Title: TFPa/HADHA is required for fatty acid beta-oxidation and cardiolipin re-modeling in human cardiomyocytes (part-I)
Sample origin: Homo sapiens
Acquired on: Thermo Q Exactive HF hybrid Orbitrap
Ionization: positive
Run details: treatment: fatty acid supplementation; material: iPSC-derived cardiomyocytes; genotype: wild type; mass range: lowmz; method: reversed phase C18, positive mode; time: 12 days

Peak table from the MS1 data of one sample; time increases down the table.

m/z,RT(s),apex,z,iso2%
782.759,651,3.3e5,1,-
232.204,651,1.8e5,-,-
192.074,651,1.8e5,-,-
509.493,651,1.7e5,-,-
149.029,652,1.9e5,-,-
130.161,652,7.6e5,-,-
149.016,652,2.4e5,-,-
214.033,652,2.0e5,-,-
950.765,653,3.0e5,-,-
897.859,653,2.6e5,1,-
875.792,653,1.1e6,-,-
808.775,653,9.3e5,1,21
872.843,653,4.4e5,-,-
746.681,653,2.8e5,1,-
814.734,653,2.4e5,-,-
214.112,653,2.1e5,-,-
941.917,653,2.0e5,-,-
871.839,654,1.6e6,-,-
953.927,654,4.5e5,-,-
918.885,654,2.6e5,-,-
874.788,655,1.9e6,-,-
839.747,655,1.4e6,1,17
865.762,655,9.9e5,1,-
939.911,655,8.8e5,1,-
129.102,655,7.0e5,-,-
864.800,655,5.9e5,1,27
561.524,655,4.3e5,1,-
890.817,655,4.2e5,-,-
868.826,655,3.8e5,-,-
838.786,655,3.6e5,1,-
537.524,655,3.3e5,1,-
813.730,655,2.9e5,-,-
535.509,655,2.0e5,-,-
563.539,655,1.7e5,-,-
587.540,655,1.7e5,-,-
214.105,655,5.0e5,-,-
904.869,655,4.2e5,1,-
930.885,655,2.2e5,-,-
214.071,656,3.0e5,-,-
863.818,656,1.9e5,-,-
1017.760,657,1.6e5,1,-
1024.927,657,9.2e5,1,29
985.819,657,8.7e5,1,30
1038.942,657,6.3e5,1,26
975.778,657,3.1e5,1,-
867.769,657,1.9e5,-,-
931.889,657,1.8e5,-,-
919.887,657,1.7e5,-,-
891.821,657,3.4e5,-,-
1050.942,657,3.2e5,-,-
1010.909,657,2.5e5,1,-
916.830,657,1.8e5,1,-
277.910,657,1.8e5,-,-
884.807,658,9.1e5,1,-
198.177,658,2.4e5,-,-
239.225,658,1.9e5,-,-
910.822,659,1.4e6,1,-
908.776,659,4.7e5,-,-
916.782,659,4.4e5,-,-
889.763,659,4.2e5,1,-
738.733,659,3.8e5,1,-
937.839,659,2.4e5,-,-
941.792,659,2.0e5,-,-
224.201,659,2.0e5,-,-
1051.946,659,1.9e5,-,-
213.191,659,3.0e5,-,-
214.146,659,1.9e5,-,-
196.159,660,2.0e5,-,-
915.778,660,6.0e5,-,-
226.951,660,4.2e5,-,-
1011.835,661,3.2e5,1,-
325.220,661,2.8e5,-,-
303.147,661,2.2e5,-,-
450.358,661,1.9e5,-,-
216.923,661,5.0e5,-,-
279.177,661,3.7e5,-,-
130.165,661,3.4e5,-,-
130.163,661,3.2e5,-,-
206.894,661,2.2e5,-,-
279.136,661,1.8e5,-,-
135.084,661,6.2e5,-,-
214.109,661,2.6e5,-,-
256.821,661,1.8e5,-,-
317.115,662,4.7e5,-,-
579.293,662,2.9e5,1,-
435.322,662,2.8e5,-,-
227.206,662,2.2e5,-,-
302.144,662,1.7e6,-,-
211.194,662,7.8e5,-,-
936.838,662,2.5e5,-,-
371.240,662,2.1e5,-,-
218.920,662,2.1e5,-,-
1013.930,663,2.7e5,-,-
210.084,663,2.5e5,-,-
663.454,663,2.0e5,-,-
891.777,663,7.0e5,-,-
323.196,663,5.4e5,-,-
436.342,663,3.1e5,1,-
138.091,663,2.1e5,-,-
214.033,663,1.8e5,-,-
